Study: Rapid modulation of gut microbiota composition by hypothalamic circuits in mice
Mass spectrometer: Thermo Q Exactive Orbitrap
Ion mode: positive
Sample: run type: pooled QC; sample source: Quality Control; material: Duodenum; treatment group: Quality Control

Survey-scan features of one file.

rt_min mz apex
12.08 116.0664 5.1e4
12.08 171.1127 5.0e4
12.08 182.0925 4.9e4
12.08 156.1019 4.8e4
12.08 172.0967 4.7e4
12.08 211.1076 4.6e4
12.08 196.1081 4.5e4
12.08 172.1331 4.4e4
12.08 432.2798 4.4e4
12.08 145.0971 4.3e4
12.08 174.1489 3.9e4
12.13 139.0552 4.1e5
12.13 178.0086 3.8e5
12.13 121.0811 5.6e4
12.13 158.0812 5.4e4
12.13 95.0635 4.8e4
12.13 206.1174 4.2e4
12.13 174.1236 3.7e4
12.19 568.2907 2.4e5
12.19 244.1290 2.3e5
12.19 137.0513 1.1e5
12.24 100.0757 1.3e6
12.24 170.0923 7.6e5
12.24 221.1131 3.5e5
12.24 226.9513 2.0e5
12.24 81.0421 1.2e5
12.24 363.1871 7.8e4
12.24 197.1283 3.7e4
12.29 72.0809 7.9e5
12.29 92.1102 5.4e4
12.35 110.0573 4.4e5
12.35 204.0979 3.8e5
12.35 249.1076 1.6e5
12.35 243.1829 8.3e4
12.40 319.1609 3.3e5
12.40 107.9669 2.9e5
12.40 437.1334 2.8e5
12.40 372.3104 2.6e5
12.40 75.0571 1.7e5
12.40 89.0709 1.7e5
12.40 173.0784 1.6e5
12.40 98.0601 1.3e5
12.40 132.0968 1.1e5
12.40 166.0804 9.9e4
12.40 175.9542 9.0e4
12.40 143.1179 7.9e4
12.40 139.0946 7.6e4
12.40 78.0460 7.5e4
12.40 123.0992 6.6e4
12.40 136.0427 6.4e4
12.40 425.2504 6.3e4
12.40 99.0553 5.5e4
12.40 183.9886 5.3e4
12.40 222.1346 5.0e4
12.40 186.9809 4.9e4
12.40 144.1383 4.5e4
12.40 73.0761 4.4e4
12.40 169.1334 3.8e4
12.40 115.1229 3.0e4
12.45 141.1134 1.2e6
12.45 205.0819 2.2e5
12.45 247.1650 1.9e5
12.45 152.0220 1.6e5
12.45 153.0658 1.3e5
12.45 148.9934 1.2e5
12.45 209.9460 8.9e4
12.45 229.1182 7.8e4
12.45 152.1070 7.0e4
12.45 141.9583 5.9e4
12.45 167.0816 5.6e4
12.45 154.0861 5.6e4
12.45 146.0600 5.4e4
12.45 166.1226 5.2e4
12.45 186.0873 4.9e4
12.45 292.2267 4.5e4
12.45 374.3258 4.1e4
12.45 782.5667 3.9e4
12.45 348.2890 3.8e4
12.45 202.1437 3.0e4
12.51 177.0869 1.3e6
12.51 230.1134 1.2e5
12.51 302.0631 6.2e4
12.51 138.0549 4.9e4
12.51 388.3051 4.9e4
12.51 146.0964 4.1e4
12.51 137.1073 3.7e4
12.56 640.4392 5.4e5
12.56 401.2868 3.8e5
12.56 522.2031 2.8e5
12.56 204.0866 1.9e5
12.56 179.1036 1.3e5
12.56 527.1582 1.2e5
12.56 121.0841 1.2e5
12.56 131.1204 6.7e4
12.56 97.0396 6.1e4
12.56 178.1225 5.9e4
12.56 306.1291 5.2e4
12.56 441.3395 4.4e4
12.61 113.0710 2.6e5
12.61 126.0219 6.7e4
12.67 102.0550 4.3e5
12.67 105.0740 1.2e5
12.67 182.0303 5.7e4
12.67 170.0812 4.9e4
12.67 126.0914 4.7e4
12.67 162.0583 4.3e4
12.67 157.1334 3.3e4
12.72 198.0525 6.5e5
12.72 498.3396 4.0e5
12.72 129.1022 3.5e5
12.72 264.0968 1.0e5
12.72 134.0712 4.9e4
12.77 238.0449 1.7e6
12.77 453.2817 8.7e5
12.77 122.0811 5.2e5
12.77 248.1238 2.7e5
12.77 146.0923 2.3e5
12.77 249.6732 2.1e5
12.77 610.3557 1.3e5
12.77 470.3329 1.1e5
12.77 242.1496 5.4e4
12.77 103.9553 3.8e4
12.83 234.1082 4.3e5
12.83 314.1231 2.8e5
12.83 276.1187 2.7e5
12.83 153.0658 1.1e5
12.83 451.2662 5.2e4
12.83 118.0818 4.5e4
12.88 146.0811 1.1e6
12.88 522.2028 5.6e5
12.88 148.0968 4.0e5
12.88 113.1073 1.7e5
12.88 132.1071 9.5e4
12.88 93.0651 6.1e4
12.88 386.1850 5.9e4
12.88 149.0711 4.7e4
12.93 74.0965 1.5e6
12.93 177.0869 7.4e5
12.93 110.0599 1.2e5
12.93 123.0996 6.7e4
12.93 138.9953 6.0e4
12.93 114.0759 5.9e4
12.93 256.1752 5.5e4
12.93 133.0743 5.0e4
12.93 183.9886 4.7e4
12.93 130.0611 4.7e4
12.93 158.0811 4.1e4
12.93 95.0562 4.1e4
12.93 228.1222 3.6e4
12.99 218.1134 1.3e6
12.99 144.9821 1.1e6
12.99 169.0971 9.5e5
12.99 115.0632 9.5e5
12.99 207.0975 9.2e5
12.99 266.1595 7.4e5
12.99 350.7336 5.4e5
12.99 67.0418 4.6e5
12.99 358.2081 4.0e5
12.99 83.0577 3.8e5
12.99 700.4600 3.7e5
12.99 152.0705 2.7e5
12.99 252.1438 1.6e5
12.99 166.0806 1.1e5
12.99 151.0865 9.4e4
12.99 240.9247 8.1e4
12.99 183.9746 7.2e4
12.99 234.9564 6.5e4
12.99 396.3102 5.2e4
12.99 271.0743 4.6e4
12.99 406.2945 4.6e4
12.99 189.1022 4.6e4
12.99 659.3863 4.5e4
12.99 179.1179 4.5e4
12.99 159.1240 4.5e4
12.99 172.1080 4.3e4
12.99 238.0990 3.3e4
13.04 242.1149 1.1e6
13.04 133.0607 1.1e6
13.04 114.0704 6.0e5
13.04 142.9480 4.0e5
13.04 343.2083 2.0e5
13.04 132.1130 1.1e5
13.04 278.1344 9.8e4
13.04 110.0202 9.6e4
13.04 158.9219 8.2e4
13.04 228.1956 7.3e4
13.04 164.9301 6.7e4
13.04 352.2959 6.5e4
13.04 223.9882 6.2e4
13.04 374.2840 6.0e4
13.04 638.5706 5.7e4
13.04 115.0502 5.5e4
13.04 150.1125 4.0e4
13.04 147.1153 4.0e4
13.04 226.0119 3.8e4
13.04 197.1284 3.8e4
13.04 374.3259 3.7e4
13.04 196.1080 3.4e4
13.04 308.2943 3.2e4
13.09 227.1249 9.6e5
